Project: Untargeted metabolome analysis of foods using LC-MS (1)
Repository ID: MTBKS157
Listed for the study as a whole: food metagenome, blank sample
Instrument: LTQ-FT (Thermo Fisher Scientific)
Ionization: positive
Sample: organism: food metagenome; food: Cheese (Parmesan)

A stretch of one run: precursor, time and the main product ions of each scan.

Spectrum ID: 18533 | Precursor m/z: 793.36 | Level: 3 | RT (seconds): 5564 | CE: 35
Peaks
Masse 247.437 Int. 48.56
Masse 291.324 Int. 64.65
Masse 305.150 Int. 25.73
Masse 335.536 Int. 66.36
Masse 353.248 Int. 58.20
Masse 397.084 Int. 52.15
Masse 411.261 Int. 83.20
Masse 425.330 Int. 64.31
Masse 441.359 Int. 47.41
Masse 448.927 Int. 38.50
Masse 485.747 Int. 43.77
Masse 617.288 Int. 100.00
Masse 623.160 Int. 52.44
Masse 667.268 Int. 28.32
Masse 705.212 Int. 41.06
Masse 749.689 Int. 42.14
Masse 774.444 Int. 43.38
Masse 775.092 Int. 61.91

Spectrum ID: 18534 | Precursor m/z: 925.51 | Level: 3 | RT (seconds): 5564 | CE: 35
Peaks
Masse 520.978 Int. 33.28
Masse 827.415 Int. 100.00
Masse 837.618 Int. 97.46

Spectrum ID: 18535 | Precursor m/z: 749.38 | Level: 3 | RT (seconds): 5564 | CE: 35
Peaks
Masse 220.885 Int. 100.00
Masse 235.054 Int. 29.25
Masse 255.265 Int. 43.36
Masse 265.287 Int. 52.20
Masse 273.207 Int. 25.39
Masse 299.148 Int. 76.76
Masse 317.229 Int. 60.35
Masse 335.166 Int. 88.72
Masse 343.202 Int. 24.56
Masse 384.716 Int. 48.75
Masse 396.985 Int. 49.32
Masse 422.435 Int. 59.91
Masse 425.261 Int. 30.35
Masse 529.183 Int. 25.42
Masse 557.386 Int. 63.33
Masse 623.255 Int. 57.91
Masse 661.589 Int. 54.10
Masse 705.753 Int. 22.24

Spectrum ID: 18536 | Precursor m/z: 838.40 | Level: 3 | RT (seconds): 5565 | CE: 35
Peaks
Masse 298.422 Int. 29.98
Masse 320.203 Int. 52.73
Masse 335.156 Int. 90.23
Masse 350.829 Int. 45.29
Masse 465.757 Int. 28.03
Masse 618.223 Int. 36.79
Masse 706.599 Int. 100.00
Masse 711.565 Int. 41.11
Masse 732.740 Int. 34.28
Masse 793.374 Int. 67.63
Masse 818.719 Int. 50.59

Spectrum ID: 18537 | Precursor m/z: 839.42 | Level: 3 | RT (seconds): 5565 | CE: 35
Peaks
Masse 291.218 Int. 71.63
Masse 292.298 Int. 93.46
Masse 317.038 Int. 100.00
Masse 322.530 Int. 69.58
Masse 335.145 Int. 93.99
Masse 336.108 Int. 89.16
Masse 353.080 Int. 63.38
Masse 387.071 Int. 66.26
Masse 397.245 Int. 65.04
Masse 617.660 Int. 53.37
Masse 688.221 Int. 69.48
Masse 704.674 Int. 58.98
Masse 712.613 Int. 48.93
Masse 713.400 Int. 97.66
Masse 732.292 Int. 56.01
Masse 750.528 Int. 65.19
Masse 794.295 Int. 93.12
Masse 820.920 Int. 43.73

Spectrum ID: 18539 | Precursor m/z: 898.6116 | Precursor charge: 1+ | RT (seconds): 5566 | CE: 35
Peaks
Masse 291.221 Int. 8.38
Masse 292.071 Int. 2.63
Masse 309.146 Int. 2.93
Masse 335.159 Int. 3.20
Masse 353.241 Int. 3.69
Masse 397.101 Int. 2.38
Masse 425.403 Int. 2.29
Masse 441.051 Int. 3.10
Masse 485.211 Int. 2.83
Masse 529.164 Int. 3.73
Masse 557.323 Int. 2.70
Masse 617.331 Int. 2.76
Masse 661.528 Int. 2.40
Masse 755.396 Int. 4.85
Masse 793.405 Int. 3.98
Masse 837.407 Int. 5.44
Masse 881.410 Int. 100.00
Masse 882.447 Int. 47.49

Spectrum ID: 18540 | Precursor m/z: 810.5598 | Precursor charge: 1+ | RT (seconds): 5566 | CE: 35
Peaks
Masse 291.265 Int. 5.13
Masse 335.204 Int. 3.52
Masse 397.187 Int. 2.59
Masse 485.410 Int. 2.12
Masse 667.322 Int. 3.39
Masse 705.300 Int. 2.58
Masse 749.447 Int. 5.25
Masse 793.367 Int. 100.00

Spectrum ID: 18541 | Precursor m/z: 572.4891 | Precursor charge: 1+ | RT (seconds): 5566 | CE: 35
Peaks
Masse 299.322 Int. 14.81
Masse 327.280 Int. 50.49
Masse 355.331 Int. 16.49
Masse 383.414 Int. 26.27
Masse 411.335 Int. 16.89
Masse 439.480 Int. 100.00
Masse 467.531 Int. 2.00

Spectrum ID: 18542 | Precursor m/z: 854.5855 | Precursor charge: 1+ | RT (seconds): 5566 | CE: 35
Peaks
Masse 291.283 Int. 6.55
Masse 292.300 Int. 2.99
Masse 318.189 Int. 2.49
Masse 336.129 Int. 2.10
Masse 353.194 Int. 2.19
Masse 485.053 Int. 3.25
Masse 712.383 Int. 3.56
Masse 750.567 Int. 2.18
Masse 794.509 Int. 3.32
Masse 838.379 Int. 100.00
Masse 839.495 Int. 34.03

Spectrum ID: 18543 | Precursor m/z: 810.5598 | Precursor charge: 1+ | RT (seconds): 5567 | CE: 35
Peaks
Masse 279.200 Int. 2.30
Masse 291.220 Int. 6.76
Masse 309.119 Int. 3.16
Masse 335.181 Int. 4.74
Masse 397.079 Int. 3.85
Masse 441.089 Int. 2.06
Masse 667.393 Int. 2.61
Masse 705.448 Int. 2.92
Masse 749.414 Int. 3.05
Masse 750.427 Int. 2.19
Masse 793.360 Int. 100.00
Masse 794.434 Int. 39.67

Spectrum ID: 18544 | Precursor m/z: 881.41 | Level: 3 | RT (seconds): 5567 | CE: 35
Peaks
Masse 255.442 Int. 19.40
Masse 275.464 Int. 41.85
Masse 469.479 Int. 25.17
Masse 642.931 Int. 100.00
Masse 863.058 Int. 32.91

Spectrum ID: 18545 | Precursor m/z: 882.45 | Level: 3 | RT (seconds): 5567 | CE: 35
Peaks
Masse 291.251 Int. 47.90
Masse 299.007 Int. 62.84
Masse 309.229 Int. 78.86
Masse 325.619 Int. 62.99
Masse 353.321 Int. 100.00
Masse 368.062 Int. 53.61
Masse 378.790 Int. 75.05
Masse 387.469 Int. 64.26
Masse 397.093 Int. 56.79
Masse 423.361 Int. 40.11
Masse 426.311 Int. 37.79
Masse 485.505 Int. 63.72
Masse 529.205 Int. 72.07
Masse 535.789 Int. 39.01
Masse 617.474 Int. 74.71
Masse 749.589 Int. 40.26
Masse 793.484 Int. 78.66
Masse 837.573 Int. 75.98

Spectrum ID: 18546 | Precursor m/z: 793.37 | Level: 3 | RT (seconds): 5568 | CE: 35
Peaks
Masse 235.431 Int. 45.68
Masse 267.389 Int. 21.30
Masse 291.407 Int. 30.37
Masse 299.309 Int. 60.50
Masse 309.289 Int. 91.80
Masse 335.169 Int. 69.73
Masse 355.101 Int. 16.83
Masse 361.514 Int. 14.61
Masse 367.342 Int. 30.40
Masse 387.433 Int. 87.79
Masse 475.563 Int. 12.35
Masse 485.354 Int. 14.61
Masse 529.270 Int. 11.25
Masse 705.266 Int. 100.00
Masse 749.687 Int. 75.05
Masse 775.053 Int. 39.97

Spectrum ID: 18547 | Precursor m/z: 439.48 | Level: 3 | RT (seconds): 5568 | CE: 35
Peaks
Masse 137.089 Int. 27.86
Masse 155.056 Int. 86.96
Masse 183.187 Int. 100.00
Masse 210.911 Int. 20.29
Masse 239.195 Int. 43.97

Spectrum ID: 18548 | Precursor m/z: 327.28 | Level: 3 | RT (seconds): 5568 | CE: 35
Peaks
Masse 95.017 Int. 7.47
Masse 98.922 Int. 26.54
Masse 136.976 Int. 7.19
Masse 149.321 Int. 2.11
Masse 155.062 Int. 100.00
Masse 183.120 Int. 3.31

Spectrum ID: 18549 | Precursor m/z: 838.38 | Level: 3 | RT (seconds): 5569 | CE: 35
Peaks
Masse 291.335 Int. 38.57
Masse 352.849 Int. 99.71
Masse 355.639 Int. 71.83
Masse 511.944 Int. 60.50
Masse 705.257 Int. 58.15
Masse 793.521 Int. 100.00

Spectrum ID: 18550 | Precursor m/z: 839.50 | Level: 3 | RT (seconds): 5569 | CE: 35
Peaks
Masse 247.235 Int. 22.29
Masse 256.406 Int. 22.86
Masse 291.241 Int. 41.55
Masse 292.229 Int. 100.00
Masse 299.188 Int. 57.96
Masse 317.191 Int. 16.10
Masse 343.265 Int. 55.42
Masse 397.605 Int. 31.74
Masse 424.400 Int. 20.03
Masse 448.609 Int. 16.66
Masse 470.180 Int. 34.11
Masse 486.735 Int. 17.58
Masse 510.457 Int. 17.85
Masse 513.478 Int. 18.48
Masse 684.943 Int. 16.83
Masse 732.219 Int. 35.28
Masse 794.387 Int. 66.06
Masse 795.211 Int. 40.06

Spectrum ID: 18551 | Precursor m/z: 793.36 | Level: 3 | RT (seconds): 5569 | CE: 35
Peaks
Masse 247.036 Int. 44.24
Masse 291.351 Int. 100.00
Masse 311.180 Int. 30.32
Masse 317.439 Int. 32.25
Masse 335.109 Int. 34.01
Masse 405.397 Int. 21.50
Masse 485.373 Int. 48.32
Masse 677.760 Int. 21.50
Masse 749.747 Int. 26.93

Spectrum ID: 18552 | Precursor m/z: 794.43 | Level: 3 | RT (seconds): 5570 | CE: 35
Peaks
Masse 261.203 Int. 21.56
Masse 291.279 Int. 51.22
Masse 309.253 Int. 16.11
Masse 317.598 Int. 14.72
Masse 335.048 Int. 79.15
Masse 343.183 Int. 21.58
Masse 353.212 Int. 18.55
Masse 359.425 Int. 14.00
Masse 411.339 Int. 14.72
Masse 441.375 Int. 25.12
Masse 513.333 Int. 13.82
Masse 519.472 Int. 15.00
Masse 529.315 Int. 15.77
Masse 601.598 Int. 21.98
Masse 667.138 Int. 27.29
Masse 705.357 Int. 28.08
Masse 749.411 Int. 100.00
Masse 750.661 Int. 15.43

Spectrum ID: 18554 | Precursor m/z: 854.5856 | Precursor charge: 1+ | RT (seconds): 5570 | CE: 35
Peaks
Masse 291.272 Int. 6.13
Masse 309.084 Int. 2.58
Masse 334.961 Int. 4.26
Masse 353.168 Int. 3.73
Masse 397.158 Int. 3.09
Masse 469.293 Int. 2.14
Masse 529.238 Int. 3.09
Masse 573.331 Int. 3.70
Masse 793.400 Int. 4.30
Masse 837.362 Int. 100.00

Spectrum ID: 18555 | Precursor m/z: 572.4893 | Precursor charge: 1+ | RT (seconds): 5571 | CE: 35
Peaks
Masse 299.310 Int. 15.86
Masse 327.319 Int. 56.54
Masse 355.366 Int. 14.01
Masse 383.443 Int. 35.28
Masse 411.362 Int. 19.57
Masse 439.420 Int. 100.00
Masse 554.325 Int. 2.65

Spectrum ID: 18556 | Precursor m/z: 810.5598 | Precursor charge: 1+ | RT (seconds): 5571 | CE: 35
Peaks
Masse 264.951 Int. 2.30
Masse 279.221 Int. 2.46
Masse 291.234 Int. 5.40
Masse 292.083 Int. 4.23
Masse 309.163 Int. 6.58
Masse 323.316 Int. 2.17
Masse 335.308 Int. 7.77
Masse 336.212 Int. 2.50
Masse 351.139 Int. 2.11
Masse 353.185 Int. 2.55
Masse 485.168 Int. 4.91
Masse 573.058 Int. 3.58
Masse 661.490 Int. 3.30
Masse 667.257 Int. 2.84
Masse 749.444 Int. 2.97
Masse 750.406 Int. 2.98
Masse 793.376 Int. 100.00
Masse 794.359 Int. 46.63

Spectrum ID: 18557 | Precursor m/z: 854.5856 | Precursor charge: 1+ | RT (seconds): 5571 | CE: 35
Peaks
Masse 265.041 Int. 2.27
Masse 291.171 Int. 3.69
Masse 309.151 Int. 2.46
Masse 335.032 Int. 3.86
Masse 336.085 Int. 3.05
Masse 353.001 Int. 2.18
Masse 397.046 Int. 2.35
Masse 662.367 Int. 2.44
Masse 706.406 Int. 2.22
Masse 750.283 Int. 2.94
Masse 794.204 Int. 2.61
Masse 837.791 Int. 10.49
Masse 838.433 Int. 100.00
Masse 839.501 Int. 28.08

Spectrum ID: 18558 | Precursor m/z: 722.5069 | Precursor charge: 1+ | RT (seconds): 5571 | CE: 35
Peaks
Masse 264.951 Int. 3.07
Masse 291.178 Int. 5.75
Masse 335.133 Int. 4.93
Masse 424.929 Int. 2.09
Masse 485.383 Int. 3.69
Masse 579.312 Int. 3.21
Masse 617.510 Int. 3.08
Masse 661.539 Int. 6.20
Masse 705.316 Int. 100.00

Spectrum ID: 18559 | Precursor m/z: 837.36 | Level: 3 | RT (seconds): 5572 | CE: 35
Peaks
Masse 265.204 Int. 11.03
Masse 308.951 Int. 32.13
Masse 335.038 Int. 27.34
Masse 352.965 Int. 9.91
Masse 355.292 Int. 16.59
Masse 379.258 Int. 65.04
Masse 403.282 Int. 26.22
Masse 441.422 Int. 48.24
Masse 449.427 Int. 12.16
Masse 485.201 Int. 19.62
Masse 513.377 Int. 100.00
Masse 705.057 Int. 51.86
Masse 711.269 Int. 40.77
Masse 749.315 Int. 22.11
Masse 776.449 Int. 17.70
Masse 792.247 Int. 17.71
Masse 793.624 Int. 23.19
Masse 819.136 Int. 32.81

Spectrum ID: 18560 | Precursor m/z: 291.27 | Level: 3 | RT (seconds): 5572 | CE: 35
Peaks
Masse 147.268 Int. 9.91
Masse 247.352 Int. 100.00

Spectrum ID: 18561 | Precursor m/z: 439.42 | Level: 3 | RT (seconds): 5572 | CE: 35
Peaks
Masse 137.065 Int. 17.46
Masse 154.952 Int. 85.35
Masse 179.097 Int. 2.58
Masse 182.923 Int. 27.03
Masse 193.202 Int. 21.25
Masse 211.138 Int. 100.00
Masse 213.386 Int. 16.75
Masse 239.128 Int. 39.75

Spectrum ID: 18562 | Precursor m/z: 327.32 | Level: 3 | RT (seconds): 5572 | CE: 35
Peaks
Masse 95.104 Int. 7.01
Masse 98.999 Int. 14.11
Masse 137.153 Int. 7.29
Masse 155.019 Int. 100.00
Masse 183.239 Int. 4.70

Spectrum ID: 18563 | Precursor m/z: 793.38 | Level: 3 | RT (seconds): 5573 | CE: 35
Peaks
Masse 235.095 Int. 25.34
Masse 255.047 Int. 25.68
Masse 265.059 Int. 48.32
Masse 275.293 Int. 30.54
Masse 291.405 Int. 32.32
Masse 299.230 Int. 37.99
Masse 305.307 Int. 22.08
Masse 309.300 Int. 48.44
Masse 319.287 Int. 15.64
Masse 335.003 Int. 45.70
Masse 441.230 Int. 19.79
Masse 510.720 Int. 73.58
Masse 513.492 Int. 18.64
Masse 529.345 Int. 22.95
Masse 573.442 Int. 19.70
Masse 661.469 Int. 19.67
Masse 705.419 Int. 18.58
Masse 749.517 Int. 100.00

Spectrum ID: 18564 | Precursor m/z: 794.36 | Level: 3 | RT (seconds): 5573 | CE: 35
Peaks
Masse 289.025 Int. 23.43
Masse 291.076 Int. 62.11
Masse 305.418 Int. 23.12
Masse 309.065 Int. 60.25
Masse 311.305 Int. 25.85
Masse 323.310 Int. 24.60
Masse 334.932 Int. 47.27
Masse 353.390 Int. 40.89
Masse 397.070 Int. 59.81
Masse 403.372 Int. 30.98
Masse 441.151 Int. 73.63
Masse 513.325 Int. 38.82
Masse 557.682 Int. 35.45
Masse 573.457 Int. 22.64
Masse 667.273 Int. 60.30
Masse 705.463 Int. 100.00
Masse 749.399 Int. 67.24
Masse 775.368 Int. 22.03

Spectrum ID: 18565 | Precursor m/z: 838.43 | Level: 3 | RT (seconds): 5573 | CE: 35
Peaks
Masse 255.184 Int. 21.56
Masse 291.047 Int. 16.56
Masse 317.385 Int. 16.30
Masse 319.288 Int. 23.14
Masse 335.089 Int. 20.12
Masse 459.325 Int. 17.91
Masse 486.157 Int. 48.22
Masse 573.426 Int. 25.73
Masse 574.547 Int. 15.28
Masse 582.308 Int. 50.83
Masse 644.473 Int. 24.30
Masse 691.637 Int. 26.88
Masse 720.740 Int. 37.18
Masse 730.898 Int. 34.11
Masse 749.642 Int. 17.79
Masse 750.687 Int. 20.47
Masse 819.683 Int. 100.00
Masse 820.319 Int. 50.44

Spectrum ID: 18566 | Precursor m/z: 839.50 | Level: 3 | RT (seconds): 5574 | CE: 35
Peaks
Masse 235.224 Int. 37.40
Masse 291.489 Int. 100.00
Masse 311.492 Int. 40.80
Masse 336.229 Int. 34.28
Masse 353.804 Int. 30.76
Masse 410.811 Int. 70.36
Masse 494.946 Int. 33.25
Masse 514.087 Int. 42.38
Masse 530.176 Int. 34.06
Masse 558.337 Int. 43.31
Masse 618.314 Int. 40.55
Masse 663.235 Int. 35.82
Masse 706.732 Int. 40.53
Masse 712.299 Int. 36.74
Masse 750.453 Int. 96.44
Masse 751.424 Int. 28.20
Masse 793.190 Int. 44.38
Masse 820.221 Int. 77.34

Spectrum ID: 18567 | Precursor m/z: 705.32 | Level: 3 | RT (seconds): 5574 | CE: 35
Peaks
Masse 216.919 Int. 17.30
Masse 220.999 Int. 39.94
Masse 235.430 Int. 23.33
Masse 247.189 Int. 66.75
Masse 264.900 Int. 47.75
Masse 279.038 Int. 21.07
Masse 287.056 Int. 29.91
Masse 289.460 Int. 18.13
Masse 290.915 Int. 100.00
Masse 291.525 Int. 34.30
Masse 299.100 Int. 12.62
Masse 332.968 Int. 14.51
Masse 335.107 Int. 37.18
Masse 353.064 Int. 24.40
Masse 499.201 Int. 18.48
Masse 599.505 Int. 20.72
Masse 617.330 Int. 46.14
Masse 660.822 Int. 33.69

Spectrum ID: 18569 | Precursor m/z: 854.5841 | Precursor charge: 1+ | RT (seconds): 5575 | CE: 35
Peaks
Masse 291.264 Int. 5.09
Masse 335.109 Int. 4.68
Masse 353.244 Int. 2.26
Masse 397.154 Int. 2.32
Masse 485.447 Int. 2.10
Masse 711.289 Int. 2.71
Masse 749.333 Int. 2.98
Masse 793.466 Int. 3.92
Masse 837.358 Int. 100.00

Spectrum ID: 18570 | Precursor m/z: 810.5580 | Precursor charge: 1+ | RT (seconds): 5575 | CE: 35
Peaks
Masse 291.265 Int. 5.53
Masse 309.190 Int. 2.33
Masse 335.164 Int. 5.65
Masse 353.153 Int. 3.19
Masse 397.137 Int. 3.33
Masse 441.113 Int. 2.88
Masse 485.205 Int. 3.02
Masse 705.223 Int. 2.46
Masse 749.386 Int. 3.58
Masse 793.373 Int. 100.00
Masse 794.348 Int. 33.23

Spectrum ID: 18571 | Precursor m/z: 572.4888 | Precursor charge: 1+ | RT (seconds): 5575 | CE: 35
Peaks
Masse 299.301 Int. 16.59
Masse 327.307 Int. 66.21
Masse 355.319 Int. 14.33
Masse 383.427 Int. 27.86
Masse 411.466 Int. 18.77
Masse 439.495 Int. 100.00

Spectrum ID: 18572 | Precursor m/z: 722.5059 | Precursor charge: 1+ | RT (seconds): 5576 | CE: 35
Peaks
Masse 291.220 Int. 7.24
Masse 299.179 Int. 3.45
Masse 308.962 Int. 2.25
Masse 335.174 Int. 5.00
Masse 353.193 Int. 3.05
Masse 397.180 Int. 2.09
Masse 485.221 Int. 4.07
Masse 579.196 Int. 5.36
Masse 617.445 Int. 2.06
Masse 661.365 Int. 3.92
Masse 705.374 Int. 100.00

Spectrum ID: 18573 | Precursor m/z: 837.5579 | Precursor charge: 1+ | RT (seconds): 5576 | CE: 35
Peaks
Masse 253.307 Int. 27.22
Masse 261.234 Int. 21.61
Masse 264.997 Int. 14.72
Masse 273.126 Int. 20.36
Masse 291.341 Int. 28.15
Masse 309.165 Int. 50.29
Masse 310.932 Int. 16.85
Masse 353.099 Int. 19.35
Masse 359.284 Int. 16.92
Masse 386.990 Int. 18.12
Masse 441.026 Int. 17.26
Masse 469.331 Int. 14.69
Masse 485.240 Int. 15.28
Masse 711.400 Int. 31.40
Masse 749.305 Int. 17.38
Masse 791.942 Int. 13.85
Masse 793.417 Int. 100.00
Masse 819.246 Int. 83.54

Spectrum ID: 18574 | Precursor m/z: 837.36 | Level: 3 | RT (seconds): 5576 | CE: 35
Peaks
Masse 235.027 Int. 21.57
Masse 291.310 Int. 100.00
Masse 317.073 Int. 28.86
Masse 335.408 Int. 11.16
Masse 353.278 Int. 17.85
Masse 363.302 Int. 13.99
Masse 367.547 Int. 20.58
Masse 410.878 Int. 15.06
Masse 429.095 Int. 24.84
Masse 441.652 Int. 36.25
Masse 650.076 Int. 90.62
Masse 711.498 Int. 31.76
Masse 731.560 Int. 45.07
Masse 749.433 Int. 56.40
Masse 778.543 Int. 22.01
Masse 793.197 Int. 78.52
Masse 798.183 Int. 10.95

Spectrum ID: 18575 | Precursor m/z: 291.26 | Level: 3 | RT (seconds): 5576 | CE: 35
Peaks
Masse 85.006 Int. 8.95
Masse 121.216 Int. 21.20
Masse 146.857 Int. 77.15
Masse 247.296 Int. 100.00

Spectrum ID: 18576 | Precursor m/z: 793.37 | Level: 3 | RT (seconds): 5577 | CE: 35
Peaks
Masse 222.966 Int. 30.71
Masse 281.415 Int. 37.57
Masse 291.524 Int. 50.59
Masse 323.229 Int. 53.32
Masse 333.999 Int. 100.00
Masse 335.299 Int. 66.70
Masse 353.345 Int. 78.96
Masse 363.429 Int. 23.61
Masse 385.211 Int. 28.10
Masse 485.398 Int. 37.21
Masse 529.117 Int. 36.06
Masse 535.438 Int. 40.80
Masse 557.569 Int. 26.10
Masse 617.440 Int. 61.96
Masse 667.147 Int. 44.17
Masse 730.944 Int. 68.16
Masse 749.436 Int. 95.56
Masse 775.394 Int. 51.32

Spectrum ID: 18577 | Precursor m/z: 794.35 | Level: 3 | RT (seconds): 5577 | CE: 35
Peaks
Masse 220.904 Int. 28.32
Masse 235.180 Int. 24.55
Masse 247.293 Int. 32.57
Masse 265.259 Int. 37.94
Masse 289.324 Int. 32.18
Masse 291.209 Int. 100.00
Masse 335.002 Int. 69.87
Masse 353.189 Int. 21.58
Masse 359.389 Int. 16.11
Masse 378.843 Int. 19.17
Masse 397.378 Int. 44.87
Masse 441.140 Int. 17.48
Masse 529.498 Int. 37.99
Masse 617.385 Int. 41.77
Masse 656.178 Int. 16.67
Masse 667.296 Int. 47.78
Masse 705.588 Int. 33.11
Masse 749.714 Int. 51.56

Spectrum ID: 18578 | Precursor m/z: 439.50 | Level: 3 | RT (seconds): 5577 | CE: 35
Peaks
Masse 126.875 Int. 18.74
Masse 136.986 Int. 11.63
Masse 151.278 Int. 16.11
Masse 154.979 Int. 87.50
Masse 183.101 Int. 91.60
Masse 193.421 Int. 13.78
Masse 210.155 Int. 11.59
Masse 211.028 Int. 100.00
Masse 239.151 Int. 86.38

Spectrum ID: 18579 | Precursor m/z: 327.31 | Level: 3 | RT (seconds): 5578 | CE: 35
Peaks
Masse 94.963 Int. 7.39
Masse 98.815 Int. 14.93
Masse 109.006 Int. 7.65
Masse 154.961 Int. 100.00

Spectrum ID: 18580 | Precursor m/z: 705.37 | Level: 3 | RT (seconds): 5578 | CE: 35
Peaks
Masse 217.029 Int. 8.47
Masse 218.075 Int. 11.84
Masse 220.943 Int. 7.60
Masse 264.900 Int. 12.71
Masse 291.223 Int. 100.00
Masse 315.225 Int. 12.39
Masse 319.446 Int. 11.93
Masse 335.123 Int. 49.27
Masse 352.815 Int. 7.97
Masse 371.690 Int. 10.25
Masse 378.891 Int. 17.41
Masse 441.414 Int. 9.41
Masse 448.432 Int. 24.10
Masse 466.893 Int. 13.22
Masse 573.293 Int. 8.19
Masse 579.316 Int. 39.62
Masse 617.076 Int. 32.67
Masse 661.406 Int. 46.17

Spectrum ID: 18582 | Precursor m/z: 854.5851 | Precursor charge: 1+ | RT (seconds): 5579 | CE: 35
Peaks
Masse 291.257 Int. 7.12
Masse 309.254 Int. 2.95
Masse 334.897 Int. 4.92
Masse 353.244 Int. 2.11
Masse 396.981 Int. 3.28
Masse 441.292 Int. 2.57
Masse 469.366 Int. 2.38
Masse 529.300 Int. 2.34
Masse 711.305 Int. 4.71
Masse 749.343 Int. 2.64
Masse 793.360 Int. 8.35
Masse 837.347 Int. 100.00

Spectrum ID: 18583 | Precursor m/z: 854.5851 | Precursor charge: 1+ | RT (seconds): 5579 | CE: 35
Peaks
Masse 291.259 Int. 7.43
Masse 309.201 Int. 2.81
Masse 335.070 Int. 4.81
Masse 353.124 Int. 2.37
Masse 397.223 Int. 3.12
Masse 441.150 Int. 2.17
Masse 749.339 Int. 3.53
Masse 793.280 Int. 4.88
Masse 794.404 Int. 2.44
Masse 837.353 Int. 100.00
Masse 838.474 Int. 30.54

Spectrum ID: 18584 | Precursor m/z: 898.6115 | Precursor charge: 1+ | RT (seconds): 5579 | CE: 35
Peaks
Masse 291.206 Int. 6.41
Masse 309.247 Int. 2.18
Masse 335.096 Int. 4.31
Masse 353.195 Int. 2.01
Masse 397.302 Int. 2.39
Masse 441.426 Int. 3.49
Masse 466.969 Int. 2.08
Masse 485.207 Int. 3.11
Masse 513.318 Int. 2.79
Masse 573.349 Int. 2.62
Masse 837.612 Int. 3.65
Masse 881.311 Int. 100.00

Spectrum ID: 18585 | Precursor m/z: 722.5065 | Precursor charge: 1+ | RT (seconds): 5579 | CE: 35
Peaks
Masse 291.307 Int. 5.73
Masse 335.146 Int. 5.73
Masse 353.215 Int. 2.10
Masse 579.204 Int. 2.58
Masse 599.234 Int. 2.17
Masse 616.877 Int. 3.38
Masse 617.667 Int. 3.80
Masse 661.329 Int. 2.78
Masse 705.292 Int. 100.00

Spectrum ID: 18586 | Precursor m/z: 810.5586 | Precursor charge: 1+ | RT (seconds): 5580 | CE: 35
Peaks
Masse 291.319 Int. 4.89
Masse 292.297 Int. 2.64
Masse 335.204 Int. 3.71
Masse 750.410 Int. 2.95
Masse 794.391 Int. 100.00
Masse 795.386 Int. 24.34

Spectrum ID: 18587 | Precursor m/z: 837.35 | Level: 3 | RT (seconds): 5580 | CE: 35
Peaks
Masse 255.152 Int. 29.88
Masse 341.369 Int. 20.68
Masse 414.379 Int. 32.74
Masse 469.294 Int. 78.61
Masse 485.061 Int. 100.00
Masse 645.345 Int. 6.85
Masse 661.567 Int. 30.20
Masse 770.635 Int. 29.00
Masse 793.776 Int. 52.10
Masse 818.106 Int. 52.05

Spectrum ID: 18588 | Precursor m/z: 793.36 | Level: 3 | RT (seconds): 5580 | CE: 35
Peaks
Masse 367.686 Int. 100.00
Masse 525.684 Int. 22.80
Masse 703.218 Int. 22.79

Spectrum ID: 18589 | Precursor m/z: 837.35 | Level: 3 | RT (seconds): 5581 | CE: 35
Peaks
Masse 261.420 Int. 7.91
Masse 299.208 Int. 27.15
Masse 309.277 Int. 7.51
Masse 387.385 Int. 5.60
Masse 423.297 Int. 14.72
Masse 441.272 Int. 5.64
Masse 555.141 Int. 12.23
Masse 557.117 Int. 3.27
Masse 711.503 Int. 100.00
Masse 731.068 Int. 9.70

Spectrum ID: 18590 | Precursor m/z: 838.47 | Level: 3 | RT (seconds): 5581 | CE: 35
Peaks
Masse 267.419 Int. 27.98
Masse 291.140 Int. 61.77
Masse 350.905 Int. 20.48
Masse 397.067 Int. 29.74
Masse 440.901 Int. 16.88
Masse 467.344 Int. 17.38
Masse 485.095 Int. 21.26
Masse 529.430 Int. 48.02
Masse 557.390 Int. 48.68
Masse 574.527 Int. 26.46
Masse 617.432 Int. 26.37
Masse 623.426 Int. 19.42
Masse 661.566 Int. 13.62
Masse 705.372 Int. 17.90
Masse 711.460 Int. 78.27
Masse 749.428 Int. 100.00
Masse 793.559 Int. 81.40
Masse 819.225 Int. 20.78

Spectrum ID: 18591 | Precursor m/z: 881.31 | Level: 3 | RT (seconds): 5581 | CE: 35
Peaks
Masse 436.475 Int. 48.14
Masse 441.102 Int. 100.00
Masse 669.062 Int. 28.74

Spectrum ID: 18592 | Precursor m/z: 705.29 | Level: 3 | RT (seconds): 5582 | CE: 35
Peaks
Masse 218.995 Int. 22.60
Masse 247.128 Int. 47.88
Masse 261.213 Int. 50.24
Masse 267.233 Int. 39.89
Masse 291.580 Int. 65.09
Masse 297.223 Int. 29.15
Masse 299.487 Int. 40.92
Masse 309.012 Int. 18.65
Masse 315.100 Int. 43.82
Masse 317.508 Int. 22.20
Masse 335.357 Int. 89.36
Masse 387.080 Int. 34.81
Masse 397.286 Int. 85.94
Masse 398.827 Int. 36.04
Masse 405.326 Int. 35.08
Masse 409.681 Int. 100.00
Masse 573.663 Int. 29.49
Masse 661.350 Int. 77.59

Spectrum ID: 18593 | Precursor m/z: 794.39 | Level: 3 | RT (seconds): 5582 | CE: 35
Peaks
Masse 248.249 Int. 52.05
Masse 253.557 Int. 25.90
Masse 261.234 Int. 84.67
Masse 279.311 Int. 15.75
Masse 289.869 Int. 52.69
Masse 291.049 Int. 44.60
Masse 292.083 Int. 26.44
Masse 336.567 Int. 25.49
Masse 363.050 Int. 52.00
Masse 440.685 Int. 23.78
Masse 485.613 Int. 21.11
Masse 530.365 Int. 29.96
Masse 556.819 Int. 40.65
Masse 574.297 Int. 24.58
Masse 705.991 Int. 37.11
Masse 748.994 Int. 100.00
Masse 750.541 Int. 60.45
Masse 775.990 Int. 31.79

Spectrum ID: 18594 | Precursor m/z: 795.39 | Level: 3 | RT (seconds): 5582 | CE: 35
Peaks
Masse 291.194 Int. 39.55
Masse 292.330 Int. 100.00
Masse 310.180 Int. 20.75
Masse 334.716 Int. 13.93
Masse 335.795 Int. 35.72
Masse 336.545 Int. 22.71
Masse 341.723 Int. 20.48
Masse 354.258 Int. 10.60
Masse 403.230 Int. 15.81
Masse 474.176 Int. 21.98
Masse 530.540 Int. 13.60
Masse 555.131 Int. 15.88
Masse 556.966 Int. 12.96
Masse 574.250 Int. 18.69
Masse 706.359 Int. 24.62
Masse 750.633 Int. 36.62
Masse 751.445 Int. 40.33
Masse 777.273 Int. 12.15

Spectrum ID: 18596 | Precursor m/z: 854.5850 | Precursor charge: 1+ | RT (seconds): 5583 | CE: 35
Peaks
Masse 291.224 Int. 5.62
Masse 309.175 Int. 2.42
Masse 335.034 Int. 4.16
Masse 397.088 Int. 3.93
Masse 441.040 Int. 3.38
Masse 513.301 Int. 2.13
Masse 529.047 Int. 2.98
Masse 617.411 Int. 2.12
Masse 731.517 Int. 2.14
Masse 749.415 Int. 3.20
Masse 793.374 Int. 2.84
Masse 794.486 Int. 2.04
Masse 819.381 Int. 2.62
Masse 837.364 Int. 100.00
Masse 838.477 Int. 54.59

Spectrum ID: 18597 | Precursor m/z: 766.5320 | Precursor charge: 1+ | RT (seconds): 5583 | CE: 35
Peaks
Masse 291.241 Int. 7.21
Masse 335.254 Int. 4.62
Masse 485.362 Int. 2.84
Masse 623.339 Int. 5.20
Masse 661.218 Int. 2.06
Masse 705.404 Int. 4.28
Masse 731.157 Int. 2.23
Masse 749.330 Int. 100.00
